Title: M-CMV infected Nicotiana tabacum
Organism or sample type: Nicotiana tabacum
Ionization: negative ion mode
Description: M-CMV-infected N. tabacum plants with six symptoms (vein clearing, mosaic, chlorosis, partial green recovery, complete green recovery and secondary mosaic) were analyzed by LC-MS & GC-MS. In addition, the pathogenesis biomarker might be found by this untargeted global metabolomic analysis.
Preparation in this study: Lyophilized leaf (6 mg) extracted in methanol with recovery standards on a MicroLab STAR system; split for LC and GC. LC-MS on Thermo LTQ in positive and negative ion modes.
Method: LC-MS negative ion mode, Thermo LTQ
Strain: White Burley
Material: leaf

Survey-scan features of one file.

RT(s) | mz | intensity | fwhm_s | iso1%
357 | 548.8 | 1.5e3 | 10 | -
357 | 385.5 | 1.4e3 | 5 | -
357 | 935.5 | 1.1e3 | 4 | -
357 | 265.3 | 1.0e3 | 5 | -
357 | 632.5 | 1.2e3 | 2 | -
357 | 850.3 | 1.1e3 | 2 | -
357 | 267.4 | 9.5e2 | 11 | -
357 | 706.8 | 9.2e2 | 4 | -
358 | 661.7 | 3.3e3 | 16 | -
358 | 257.3 | 1.8e3 | 4 | -
358 | 881.4 | 1.7e3 | 3 | -
358 | 608.7 | 1.4e3 | 8 | -
358 | 591.6 | 1.2e3 | 3 | -
358 | 489.7 | 1.1e3 | 4 | -
358 | 118.0 | 9.6e2 | 6 | -
358 | 581.5 | 4.2e3 | 2 | -
358 | 666.8 | 3.6e3 | 15 | -
358 | 400.5 | 2.9e3 | 4 | -
358 | 381.5 | 2.8e3 | 5 | -
358 | 282.6 | 2.7e3 | 7 | -
358 | 388.7 | 2.7e3 | 6 | -
358 | 838.0 | 2.4e3 | 3 | -
358 | 613.6 | 2.3e3 | 4 | -
358 | 931.0 | 2.0e3 | 6 | -
358 | 438.6 | 2.0e3 | 4 | -
358 | 398.5 | 2.0e3 | 2 | -
358 | 475.0 | 1.9e3 | 4 | -
358 | 703.8 | 1.7e3 | 3 | -
358 | 547.6 | 1.5e3 | 10 | -
358 | 535.7 | 1.5e3 | 8 | -
358 | 439.5 | 1.4e3 | 5 | -
358 | 878.8 | 1.4e3 | 5 | -
358 | 387.2 | 1.2e3 | 4 | -
358 | 235.2 | 9.0e2 | 24 | -
359 | 896.4 | 1.8e3 | 5 | -
359 | 597.4 | 1.8e3 | 3 | -
359 | 521.6 | 1.7e3 | 18 | -
359 | 699.7 | 1.4e3 | 6 | -
359 | 756.7 | 1.1e3 | 4 | -
359 | 193.1 | 9.7e2 | 3 | -
